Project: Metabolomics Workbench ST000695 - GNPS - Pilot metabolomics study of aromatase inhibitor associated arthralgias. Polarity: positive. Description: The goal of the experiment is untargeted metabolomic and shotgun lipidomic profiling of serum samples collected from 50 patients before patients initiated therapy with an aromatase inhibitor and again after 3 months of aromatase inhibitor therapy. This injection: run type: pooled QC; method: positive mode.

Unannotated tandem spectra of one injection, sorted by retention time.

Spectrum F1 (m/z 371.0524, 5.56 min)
(59.0635 11) (59.0735 3) (116.9672 27) (134.9803 5) (195.0375 63) (268.2566 9) (268.9550 4) (310.9801 8) (310.9997 8) (329.0049 13)
(353.0440 5) (371.0559 100)

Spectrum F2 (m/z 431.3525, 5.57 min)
(116.9687 14) (149.0938 5) (151.0813 5) (163.1120 9) (164.1130 6) (165.0898 25) (166.0940 25) (167.0687 26) (167.0937 8) (177.0893 13)
(195.0349 63) (202.1288 6) (206.1319 7) (207.1039 7) (221.1394 6) (235.1286 7) (237.0822 100) (403.3461 5)

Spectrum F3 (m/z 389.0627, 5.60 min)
(116.9678 28) (195.0355 100) (371.0528 19) (389.0609 6)

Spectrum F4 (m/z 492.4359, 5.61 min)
(71.0902 6) (149.0184 8) (165.0852 7) (251.0448 25) (289.1841 18) (307.1136 11) (331.2690 8) (363.1692 40) (419.2149 10) (419.2328 9)
(419.2480 36) (429.3686 66) (447.3416 24) (447.3584 5) (475.2924 100) (492.4387 46)

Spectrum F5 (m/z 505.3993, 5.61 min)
(59.0631 59) (195.0384 3) (444.9898 9) (470.3742 16) (505.4010 100)

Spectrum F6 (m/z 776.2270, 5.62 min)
(184.0728 30) (185.0767 9) (223.0635 8) (266.9953 13) (281.0523 18) (341.0214 17) (355.0692 52) (371.0941 33) (371.1223 9) (429.0770 15)
(445.1183 22) (503.1023 16) (519.1456 9) (593.4496 58) (717.4431 64) (741.1834 9) (754.5234 9) (776.2280 100)

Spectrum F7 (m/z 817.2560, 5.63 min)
(59.0647 16) (163.0740 5) (179.1032 42) (184.0698 24) (195.0374 6) (219.1728 99) (318.1797 5) (470.2184 20) (526.2971 6) (576.2396 19)
(754.5182 7) (757.4752 7) (758.5593 15) (759.5776 40) (786.9944 8) (800.5146 47) (800.5406 6) (817.2565 100)

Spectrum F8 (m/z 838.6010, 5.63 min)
(184.0728 14) (778.5121 4) (780.5492 100) (838.6029 20)

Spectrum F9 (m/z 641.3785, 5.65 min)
(116.9667 6) (195.0355 100) (253.0856 7) (371.0532 16) (389.0638 8) (565.0745 5) (624.3180 12) (641.3698 19)

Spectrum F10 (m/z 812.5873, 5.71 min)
(184.0723 14) (754.5336 100) (812.5870 27)

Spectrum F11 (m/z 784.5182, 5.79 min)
(184.0726 43) (185.0762 5) (186.0773 5) (219.1745 100) (699.2673 4)

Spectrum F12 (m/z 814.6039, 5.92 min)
(184.0735 14) (756.5530 100) (814.6040 14)

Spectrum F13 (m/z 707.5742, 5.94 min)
(184.0732 20) (185.0772 11) (186.0786 11) (187.0815 4) (707.5829 100)

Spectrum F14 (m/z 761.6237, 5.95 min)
(184.0728 25) (703.5723 100) (761.6178 13)

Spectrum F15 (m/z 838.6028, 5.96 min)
(184.0730 11) (780.5518 100) (838.6040 15)

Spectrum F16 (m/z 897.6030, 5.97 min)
(184.0729 18) (703.5723 100) (897.5991 17)

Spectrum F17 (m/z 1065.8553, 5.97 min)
(184.0735 21) (666.4763 18) (703.5731 100) (704.5773 20) (725.5556 54) (726.5680 4)

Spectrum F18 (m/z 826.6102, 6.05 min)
(184.0735 21) (768.5517 100)

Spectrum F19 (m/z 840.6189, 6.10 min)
(184.0729 12) (782.5673 100) (840.6163 25)

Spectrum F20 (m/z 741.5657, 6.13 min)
(184.0731 29) (599.4975 7) (600.5009 100) (682.4551 16)

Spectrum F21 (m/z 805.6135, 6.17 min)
(184.0731 44) (600.5095 2) (621.4865 4) (622.4856 16) (745.4816 2) (746.4786 17) (769.4728 2) (782.5701 12) (805.6145 100)

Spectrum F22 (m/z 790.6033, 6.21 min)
(184.0746 21) (369.3493 8) (732.5514 100) (756.5479 6)

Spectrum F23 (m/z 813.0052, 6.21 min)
(125.0020 5) (184.0748 100) (185.0783 8) (186.0818 16) (623.4992 15) (627.5411 14) (629.5186 7) (753.4858 6) (782.5800 37) (783.5775 24)
(784.5991 6) (800.5895 17) (801.6441 8) (802.5688 12) (802.6041 16) (806.5601 61) (807.5791 56) (808.5825 28)

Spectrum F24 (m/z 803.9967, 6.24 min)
(184.0733 60) (185.0758 6) (782.5649 85) (783.5697 100) (784.5746 30)

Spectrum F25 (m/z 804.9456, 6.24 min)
(184.0726 73) (185.0786 11) (599.4958 5) (621.4814 38) (745.4756 36) (782.5646 52) (783.5660 100) (784.5735 76) (785.5728 31)

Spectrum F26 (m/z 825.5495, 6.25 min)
(184.0706 33) (185.0799 3) (478.3107 3) (478.3268 3) (550.3318 9) (623.5156 9) (642.5516 17) (766.5702 9) (767.5706 41) (782.5717 6)
(806.5539 27) (806.5878 3) (807.5340 2) (807.5864 29) (808.5697 20) (821.5147 2) (825.5493 100)

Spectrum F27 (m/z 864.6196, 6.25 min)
(184.0728 10) (806.5654 100) (864.6196 16)

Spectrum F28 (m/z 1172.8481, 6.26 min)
(184.0724 7) (758.5671 12) (782.5638 100) (783.5660 5) (804.5451 6) (806.5647 13) (1172.8319 10)

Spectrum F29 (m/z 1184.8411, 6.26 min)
(184.0726 9) (758.5694 6) (770.5698 8) (782.5638 100) (783.5700 20) (804.5458 27) (805.5493 16) (806.5628 38) (1184.8342 13)

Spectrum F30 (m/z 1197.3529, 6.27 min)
(184.0731 9) (782.5634 63) (783.5662 18) (795.5635 5) (804.5410 10) (805.5427 5) (806.5628 100) (807.5704 11) (1197.3364 11)

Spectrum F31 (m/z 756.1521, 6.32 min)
(184.0733 100) (734.5666 4)

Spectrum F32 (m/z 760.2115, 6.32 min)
(125.0003 5) (184.0732 100) (185.0766 34) (186.0779 9)

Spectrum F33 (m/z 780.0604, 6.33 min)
(184.0735 56) (185.0758 8) (758.5667 69) (759.5694 100) (760.5726 47)

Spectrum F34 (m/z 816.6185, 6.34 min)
(184.0733 14) (758.5668 100) (816.6152 17)

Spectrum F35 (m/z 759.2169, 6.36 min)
(86.0983 5) (125.0002 10) (184.0728 100) (185.0757 27) (757.1320 10)

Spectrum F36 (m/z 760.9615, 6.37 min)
(125.0001 5) (184.0729 100) (185.0762 48) (186.0777 21) (758.1299 6)

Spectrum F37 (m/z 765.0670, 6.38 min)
(184.0721 4) (579.5311 54) (580.5342 25) (623.5003 100) (624.5045 94)

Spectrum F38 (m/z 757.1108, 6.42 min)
(124.9995 5) (184.0727 100) (185.0744 10)

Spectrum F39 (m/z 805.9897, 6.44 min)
(184.0731 87) (185.0762 5) (758.5665 4) (759.5699 6) (783.5660 5) (784.5801 84) (785.5833 100) (786.5878 22)

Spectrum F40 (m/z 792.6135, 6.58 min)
(184.0733 99) (651.5309 6) (758.5674 11) (759.5684 10) (782.5697 7) (783.5734 7) (784.5823 100) (785.5853 7)

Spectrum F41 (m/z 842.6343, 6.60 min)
(184.0731 12) (784.5814 100) (842.6340 15)

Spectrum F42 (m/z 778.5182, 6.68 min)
(184.0728 48) (637.5149 100) (720.5702 5) (731.5963 14) (734.5598 8) (742.5752 11) (743.5775 8) (766.5747 25) (767.5728 20) (772.5797 43)
(773.5859 18)

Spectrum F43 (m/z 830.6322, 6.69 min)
(184.0730 13) (647.4999 4) (771.4849 5) (772.5820 100) (830.6290 20)

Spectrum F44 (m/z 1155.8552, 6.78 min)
(184.0724 21) (745.5829 5) (756.5760 9) (757.6163 96) (758.5650 14) (758.6057 13) (760.5798 100) (761.5806 31) (768.5873 12) (769.5948 12)
(773.5814 5) (782.5573 10) (783.5627 10) (784.5649 10) (790.5677 11) (792.5872 8) (794.6080 7) (1155.8607 19)

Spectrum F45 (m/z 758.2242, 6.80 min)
(184.0735 100) (185.0762 5)

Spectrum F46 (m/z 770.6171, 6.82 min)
(184.0735 100) (185.0761 9) (760.5792 26) (761.5847 56) (762.5874 53) (763.5884 21)

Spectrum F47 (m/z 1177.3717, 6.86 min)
(184.0730 8) (760.5822 100) (761.5854 15) (834.5969 52) (835.6029 6)

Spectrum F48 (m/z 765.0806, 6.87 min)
(125.0004 4) (184.0738 100) (185.0757 46) (186.0781 47) (187.0812 9) (579.5282 39) (580.5388 37) (623.4997 5) (623.5356 5) (624.5407 9)
(745.5865 6) (751.5311 5) (752.5466 11) (760.5770 19) (761.5794 11) (762.5795 14) (765.0732 17)

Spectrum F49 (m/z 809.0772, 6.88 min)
(184.0731 100) (185.0757 4) (625.5134 6) (749.5059 6) (750.5157 5) (760.5841 17) (761.5831 10) (782.5631 12) (783.5729 8) (786.5969 5)
(787.5950 7) (788.6071 8) (789.6111 5) (809.0736 6)

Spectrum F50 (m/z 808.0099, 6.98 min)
(184.0728 44) (185.0762 4) (786.5952 80) (787.5985 100) (788.5997 33)

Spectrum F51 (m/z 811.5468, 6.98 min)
(124.9997 6) (184.0725 100) (185.0757 39) (808.9883 14)

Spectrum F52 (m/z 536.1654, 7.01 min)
(147.0650 9) (221.0832 5) (281.0504 74) (299.0606 10) (326.9649 13) (341.0176 9) (415.0356 21) (503.1054 30) (519.1371 23) (536.1625 100)

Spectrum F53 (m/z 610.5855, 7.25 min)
(59.0628 19) (264.2699 3) (311.2570 2) (312.2583 1) (338.2708 1) (339.2751 1) (534.5129 5) (573.4865 1) (574.4693 1) (575.4916 11)
(593.5036 1) (610.5848 100)

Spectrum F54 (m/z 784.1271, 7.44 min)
(184.0728 100) (601.5135 5) (725.5009 7) (762.5944 53) (763.5948 4)

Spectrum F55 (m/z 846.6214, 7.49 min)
(184.0740 11) (788.6125 100)

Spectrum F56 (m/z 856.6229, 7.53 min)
(184.0725 39) (796.6326 9) (797.6160 5) (798.6246 100)

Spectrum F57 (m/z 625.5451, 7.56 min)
(59.0634 32) (195.0389 6) (237.0834 4) (549.5560 4) (590.5212 4) (625.5444 100)

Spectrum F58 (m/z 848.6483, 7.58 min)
(184.0732 15) (789.6133 2) (790.6188 18) (848.6497 100)

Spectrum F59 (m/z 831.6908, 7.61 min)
(184.0737 34) (773.6478 81) (831.6909 100)

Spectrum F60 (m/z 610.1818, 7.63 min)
(221.0838 9) (266.9985 9) (281.0508 10) (311.2572 8) (313.2725 14) (337.2734 10) (339.2897 8) (355.0691 57) (400.9837 7) (415.0351 4)
(489.0523 2) (575.5002 35) (577.1244 3) (610.1808 100)
